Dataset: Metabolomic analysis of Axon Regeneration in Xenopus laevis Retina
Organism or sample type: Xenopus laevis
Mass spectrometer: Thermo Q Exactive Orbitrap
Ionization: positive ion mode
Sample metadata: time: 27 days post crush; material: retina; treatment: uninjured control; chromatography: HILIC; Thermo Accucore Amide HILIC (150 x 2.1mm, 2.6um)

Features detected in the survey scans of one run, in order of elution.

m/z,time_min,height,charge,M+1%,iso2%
270.3146,0.67,1.3e6,-,-,-
100.1123,0.67,1.3e6,-,-,-
182.1899,0.67,1.3e6,-,-,-
506.3230,0.67,1.3e6,1,47,39
742.4487,0.67,1.3e6,1,35,36
254.2835,0.67,1.2e6,-,-,-
312.3616,0.67,1.2e6,-,-,-
372.2580,0.67,1.2e6,-,-,-
729.4166,0.67,1.2e6,-,-,-
132.0030,0.67,1.1e6,-,-,-
374.3406,0.67,1.1e6,-,-,-
195.1222,0.67,1.1e6,-,-,-
91.0545,0.67,1.1e6,-,-,-
127.1229,0.67,1.1e6,-,-,-
405.2601,0.67,1.1e6,-,-,-
615.3255,0.67,1.1e6,-,-,-
405.0522,0.67,1.0e6,-,-,-
589.2700,0.67,1.0e6,-,-,-
350.1657,0.67,1.0e6,-,-,-
633.2955,0.67,1.0e6,-,-,-
342.3357,0.67,1.0e6,-,-,-
439.2209,0.67,1.0e6,-,-,-
172.1691,0.67,1.0e6,-,-,-
481.2606,0.67,1.0e6,-,-,-
158.1537,0.67,9.9e5,-,-,-
121.9743,0.67,9.8e5,-,-,-
228.2316,0.67,9.7e5,-,-,-
114.1277,0.67,9.7e5,-,-,-
115.1230,0.67,9.5e5,-,-,-
71.0820,0.67,9.3e5,-,-,-
659.3516,0.67,9.2e5,-,-,-
495.0893,0.67,9.2e5,-,-,-
272.2940,0.67,9.1e5,-,-,-
296.2424,0.67,9.0e5,-,-,-
425.2860,0.67,9.0e5,-,-,-
400.3045,0.67,8.9e5,-,-,-
251.1846,0.67,8.8e5,-,-,-
258.2784,0.67,8.7e5,-,-,-
786.4739,0.67,8.6e5,1,41,35
336.2732,0.67,8.6e5,-,-,-
703.3779,0.67,8.6e5,-,-,-
74.0959,0.67,8.5e5,-,-,-
155.1441,0.67,8.3e5,-,-,-
208.1174,0.67,8.2e5,-,-,-
129.1385,0.67,8.2e5,-,-,-
550.3491,0.67,8.1e5,-,-,-
239.1482,0.67,8.1e5,-,-,-
752.5133,0.67,8.0e5,1,32,-
268.2110,0.67,7.9e5,-,-,-
155.1539,0.67,7.7e5,-,-,-
299.3056,0.67,7.6e5,-,-,-
285.2893,0.67,7.6e5,-,-,-
428.3360,0.67,7.5e5,-,-,-
564.3575,0.67,7.4e5,-,-,-
434.2656,0.67,7.4e5,-,-,-
462.2967,0.67,7.0e5,-,-,-
322.1340,0.67,7.0e5,-,-,-
97.0763,0.67,7.0e5,-,-,-
560.4145,0.67,6.9e5,-,-,-
200.2003,0.67,6.7e5,-,-,-
416.2840,0.67,6.2e5,-,-,-
342.1008,0.67,6.1e5,-,-,-
326.2527,0.67,6.1e5,-,-,-
271.2737,0.67,5.9e5,-,-,-
389.2499,0.67,5.9e5,-,-,-
183.1620,0.67,5.9e5,-,-,-
334.2864,0.67,5.4e5,-,-,-
594.3748,0.67,5.0e5,-,-,-
347.1297,0.67,5.0e5,-,-,-
222.1694,0.67,5.0e5,-,-,-
551.3520,0.67,4.9e5,-,-,-
354.2840,0.67,4.7e5,-,-,-
485.2438,0.67,4.5e5,-,-,-
148.0965,0.67,4.4e5,-,-,-
669.4161,0.67,4.4e5,-,-,-
830.4992,0.67,4.2e5,-,-,-
608.3828,0.67,4.1e5,-,-,-
283.1743,0.67,4.0e5,-,-,-
342.2112,0.67,3.9e5,-,-,-
796.5390,0.67,3.9e5,-,-,-
169.1696,0.67,3.9e5,-,-,-
368.2881,0.67,3.9e5,-,-,-
87.6957,0.67,3.8e5,-,-,-
250.2006,0.67,3.7e5,-,-,-
474.2904,0.67,3.7e5,-,-,-
380.3360,0.67,3.6e5,-,-,-
140.0679,0.67,3.4e5,-,-,-
276.2680,0.67,3.4e5,-,-,-
394.3515,0.67,3.1e5,-,-,-
617.3223,0.67,3.0e5,-,-,-
340.2571,0.67,3.0e5,-,-,-
557.1776,0.67,2.9e5,-,-,-
713.4424,0.67,2.8e5,-,-,-
736.5406,0.67,2.7e5,-,-,-
97.0399,0.67,2.6e5,-,-,-
460.2747,0.67,2.5e5,-,-,-
90.0917,0.67,2.5e5,-,-,-
648.4664,0.67,2.4e5,-,-,-
212.2003,0.67,2.4e5,-,-,-
483.1640,0.73,4.1e5,-,-,-
219.0945,0.73,1.5e5,-,-,-
113.1073,0.81,2.1e6,-,-,-
532.3827,0.83,2.5e6,1,30,-
337.1452,0.83,2.2e6,1,18,14
346.3093,0.83,2.1e6,1,27,-
576.4087,0.83,2.1e6,1,37,-
610.3698,0.83,2.0e6,1,29,30
87.1001,0.83,2.0e6,-,-,-
488.3565,0.83,1.9e6,1,23,-
522.3177,0.83,1.9e6,1,24,23
125.1072,0.83,1.8e6,-,-,-
708.5092,0.83,1.8e6,1,49,9
432.2791,0.83,1.8e6,1,23,-
566.3437,0.83,1.8e6,1,43,33
139.1226,0.83,1.7e6,-,-,-
132.1017,0.83,1.7e6,-,-,-
296.2938,0.83,1.7e6,1,22,-
277.1132,0.83,1.7e6,1,15,-
620.4349,0.83,1.7e6,1,36,-
654.3958,0.83,1.6e6,1,37,28
228.2680,0.83,1.6e6,-,-,-
349.1822,0.83,1.6e6,1,14,-
318.2782,0.83,1.6e6,1,29,-
476.3051,0.83,1.5e6,1,24,-
326.3770,0.83,1.5e6,1,24,-
87.0920,0.83,1.5e6,-,-,-
449.3472,0.83,1.4e6,1,28,-
146.9800,0.83,1.4e6,-,-,-
270.2783,0.83,1.4e6,-,-,-
312.2886,0.83,1.4e6,-,-,-
207.0746,0.83,1.4e6,1,13,-
493.3120,0.83,1.3e6,1,27,-
698.4220,0.83,1.3e6,1,38,29
365.1561,0.83,1.3e6,-,-,-
168.1572,0.83,1.3e6,-,-,-
118.0862,0.83,1.3e6,-,-,-
587.2729,0.83,1.2e6,1,28,36
393.2081,0.83,1.2e6,1,19,-
553.3120,0.83,1.2e6,1,39,-
478.2915,0.83,1.1e6,1,27,23
153.1382,0.83,1.1e6,-,-,-
95.0607,0.83,1.1e6,-,-,-
321.1300,0.83,1.1e6,-,-,-
597.3381,0.83,1.1e6,1,42,-
409.1821,0.83,1.1e6,-,-,-
118.1226,0.83,1.0e6,-,-,-
141.1382,0.83,1.0e6,-,-,-
631.2991,0.83,1.0e6,1,33,41
664.4610,0.83,1.0e6,1,42,-
314.3043,0.83,1.0e6,-,-,-
116.1070,0.83,1.0e6,-,-,-
680.4782,0.83,9.9e5,1,40,-
331.2080,0.83,9.6e5,-,-,-
444.3303,0.83,9.6e5,1,22,-
219.0944,0.83,9.5e5,-,-,-
449.2859,0.83,9.2e5,-,-,-
348.3250,0.83,9.1e5,-,-,-
641.3643,0.83,9.0e5,1,36,-
543.2468,0.83,9.0e5,-,-,-
675.3252,0.83,8.9e5,-,-,-
527.2730,0.83,8.8e5,1,23,-
398.2401,0.83,8.7e5,-,-,-
69.0453,0.83,8.6e5,-,-,-
277.1041,0.83,8.4e5,-,-,-
399.3068,0.83,8.3e5,-,-,-
708.4868,0.83,8.2e5,1,52,-
368.4240,0.83,8.2e5,-,-,-
483.2469,0.83,8.0e5,-,-,-
195.1222,0.83,8.0e5,-,-,-
453.2081,0.83,7.8e5,-,-,-
212.1486,0.83,7.7e5,-,-,-
509.2861,0.83,7.6e5,-,-,-
399.2493,0.83,7.6e5,1,33,-
537.3381,0.83,7.6e5,1,28,-
302.2833,0.83,7.5e5,-,-,-
338.2597,0.83,7.5e5,-,-,-
330.3144,0.83,7.4e5,-,-,-
158.1535,0.83,7.3e5,-,-,-
111.0917,0.83,7.2e5,-,-,-
114.1107,0.83,7.2e5,-,-,-
81.0452,0.83,7.1e5,-,-,-
179.0632,0.83,7.1e5,-,-,-
155.1441,0.83,6.9e5,-,-,-
313.3202,0.83,6.9e5,-,-,-
736.5408,0.83,6.6e5,1,75,-
242.2834,0.83,6.6e5,-,-,-
123.0790,0.83,6.5e5,-,-,-
742.4481,0.83,6.4e5,1,35,42
366.2910,0.83,6.4e5,-,-,-
444.3071,0.83,6.4e5,1,44,-
182.1899,0.83,6.4e5,-,-,-
270.3146,0.83,6.4e5,-,-,-
342.3356,0.83,6.3e5,-,-,-
371.0910,0.83,6.2e5,-,-,-
443.3330,0.83,6.2e5,-,-,-
196.2055,0.83,6.2e5,-,-,-
313.1975,0.83,6.1e5,-,-,-
719.3514,0.83,6.1e5,-,-,-
285.3271,0.83,6.1e5,-,-,-
100.1123,0.83,5.9e5,-,-,-
